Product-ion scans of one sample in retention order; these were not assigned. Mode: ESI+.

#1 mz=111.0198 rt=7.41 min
strong (>30%): 99.010 100.032 106.014 109.034 111.021

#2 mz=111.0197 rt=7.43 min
strong (>30%): 77.998 79.016 87.003 88.006 88.022 97.008 98.024 99.011 100.018 102.032 111.018
medium (5-30%): 99.952

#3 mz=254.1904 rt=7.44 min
strong (>30%): 125.032 153.977 212.928

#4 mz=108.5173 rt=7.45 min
strong (>30%): 90.949 98.014

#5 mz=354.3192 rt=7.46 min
strong (>30%): 99.061 114.077 125.134 128.143 226.957 313.287 331.299 332.305 336.108 349.315 352.190 354.317
medium (5-30%): 80.947 82.943 111.080 121.071 127.097 128.103 265.163 268.254 313.124 331.209

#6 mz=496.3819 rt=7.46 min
strong (>30%): 90.973 107.968 140.068 177.106 179.072 184.030 216.939 249.143 284.174 289.923 307.214 323.927 357.763 435.005 452.746 456.680 472.115 477.412 493.288 494.392 494.560 496.387

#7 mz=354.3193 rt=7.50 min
strong (>30%): 113.075 125.027 127.099 297.298 321.281 331.301 332.307 354.318
medium (5-30%): 79.029 90.975 97.103 99.062 121.065 135.085 148.082 283.022 286.821 302.773 309.944 313.299 333.321 338.334

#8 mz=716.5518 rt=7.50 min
strong (>30%): 82.946 89.063 113.130 117.091 133.090 175.096 197.227 206.131 319.167 337.874 354.843 375.943 380.873 409.151 427.832 441.267 474.978 505.902 679.071 698.737 704.387 716.552

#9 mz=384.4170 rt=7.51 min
strong (>30%): 382.408 384.419
medium (5-30%): 97.099 113.132 139.135 203.908 228.157 250.855 263.895 267.119 275.887 277.157 281.930 328.825 355.173 359.099 359.234 382.007

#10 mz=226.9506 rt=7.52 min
strong (>30%): 80.947 90.973 100.990 107.959 111.113 157.972 186.978 221.157 226.951

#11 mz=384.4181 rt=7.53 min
strong (>30%): 382.409 384.420
medium (5-30%): 181.943 182.099 185.887 222.870 229.950 251.962 301.816 349.226 359.246 379.997 382.003
weak (<5%): 177.122

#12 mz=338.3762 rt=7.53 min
strong (>30%): 338.379
medium (5-30%): 110.108 129.986 173.063 176.987 215.144 225.868 226.748 231.064 268.961 297.079 314.793 323.169 336.749
weak (<5%): 319.303

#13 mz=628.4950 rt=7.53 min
strong (>30%): 133.089 436.781 567.437 628.504
medium (5-30%): 125.034 135.096 246.860 299.062 301.132 311.230 339.821 363.846 415.257 444.887 465.147 469.014 514.768 534.777 552.829 562.207 589.092 626.517

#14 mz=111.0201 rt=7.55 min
strong (>30%): 87.002 88.022 99.015 100.032 109.020
medium (5-30%): 94.065 99.929 106.012

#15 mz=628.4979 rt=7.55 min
strong (>30%): 628.500
medium (5-30%): 89.057 107.067 113.126 133.088 134.086 135.120 175.101 247.110 265.163 269.901 354.215 365.133 445.202 528.018 534.244 535.992 571.960 604.272 611.480 612.483 616.146

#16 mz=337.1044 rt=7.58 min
strong (>30%): 185.928 202.899 205.955 236.924 337.102
medium (5-30%): 185.980 224.136 226.996 290.987 291.870 311.125
weak (<5%): 296.332

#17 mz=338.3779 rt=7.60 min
strong (>30%): 338.378
medium (5-30%): 80.945 91.076 140.068 158.958 158.991 163.860 168.034 177.006 199.226 200.854 205.006 266.142 281.176 284.298 302.977 321.135 336.356

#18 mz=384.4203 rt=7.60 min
strong (>30%): 382.406 384.421
medium (5-30%): 93.886 97.099 97.115 136.071 147.020 148.003 166.164 169.975 215.921 238.020 281.276 317.157 323.812 332.846 345.229 355.177 356.917 373.250 382.280 382.346

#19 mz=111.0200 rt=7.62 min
strong (>30%): 79.014 87.004 97.006 97.031 98.961 99.014 100.012 105.014 106.016 109.020
medium (5-30%): 100.030

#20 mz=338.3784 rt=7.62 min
strong (>30%): 246.860 338.379
medium (5-30%): 80.949 225.021 225.883 279.136 287.350
weak (<5%): 288.051

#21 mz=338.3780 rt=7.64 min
strong (>30%): 338.377
medium (5-30%): 90.977 184.016 184.167 273.837 311.156 316.138 321.224 326.986
weak (<5%): 200.950 251.108 309.129 312.877 334.280 336.053

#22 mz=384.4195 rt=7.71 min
strong (>30%): 384.421
medium (5-30%): 81.036 90.973 244.843 259.913 323.329 324.329 324.355 382.403
weak (<5%): 192.110 201.164 204.911 251.066 263.815 298.722 325.338 382.275 382.454

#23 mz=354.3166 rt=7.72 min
strong (>30%): 89.042 90.979 95.014 112.075 113.079 117.073 158.965 216.924 230.107 251.949 257.872 289.010 295.282 306.837 312.100 313.288 314.310 331.299 331.882 332.301 352.391 354.320

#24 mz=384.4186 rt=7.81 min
strong (>30%): 323.341 349.207 382.408 384.420
medium (5-30%): 82.943 110.072 128.952 135.002 173.181 324.345 346.164 363.823 365.828 379.850 382.112 382.295
weak (<5%): 139.969

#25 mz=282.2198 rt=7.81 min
strong (>30%): 282.222
medium (5-30%): 80.946 134.095 157.118 169.082 187.858 211.133 236.101 242.247 263.227

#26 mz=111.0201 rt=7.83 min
strong (>30%): 87.003 97.008 97.027 97.070 107.011 109.022 111.021

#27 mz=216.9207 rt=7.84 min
strong (>30%): 80.949 90.977 100.933 174.954 183.098

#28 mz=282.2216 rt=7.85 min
strong (>30%): 282.218
medium (5-30%): 80.949 82.946 155.173 181.948 182.099 201.139 209.191 211.157 235.979 239.153
weak (<5%): 268.325

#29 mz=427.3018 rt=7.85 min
strong (>30%): 427.302
medium (5-30%): 96.923 101.058 190.905 233.062 239.910 288.838 294.941 299.847 323.018 325.237 367.210 371.159 381.328 424.795 425.323

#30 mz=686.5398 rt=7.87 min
strong (>30%): 133.083 140.070 241.177 280.796 302.797 324.829 372.981 533.114 620.016 686.540
medium (5-30%): 184.891 242.005 244.840 541.061 545.050 553.291 645.609 669.520 670.510

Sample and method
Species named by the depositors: Homo sapiens
Mass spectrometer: maXis
Preparation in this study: Products extracted in 50:50 ethanol/water, dried, resuspended with internal standards (fluconazole, amitriptyline); UPLC C18 column, maXis Q-TOF, positive ESI, data-dependent MS/MS, m/z 80-2000.
Material: personal beauty product
Method: UPLC-Q-TOF maXis positive mode
Dataset: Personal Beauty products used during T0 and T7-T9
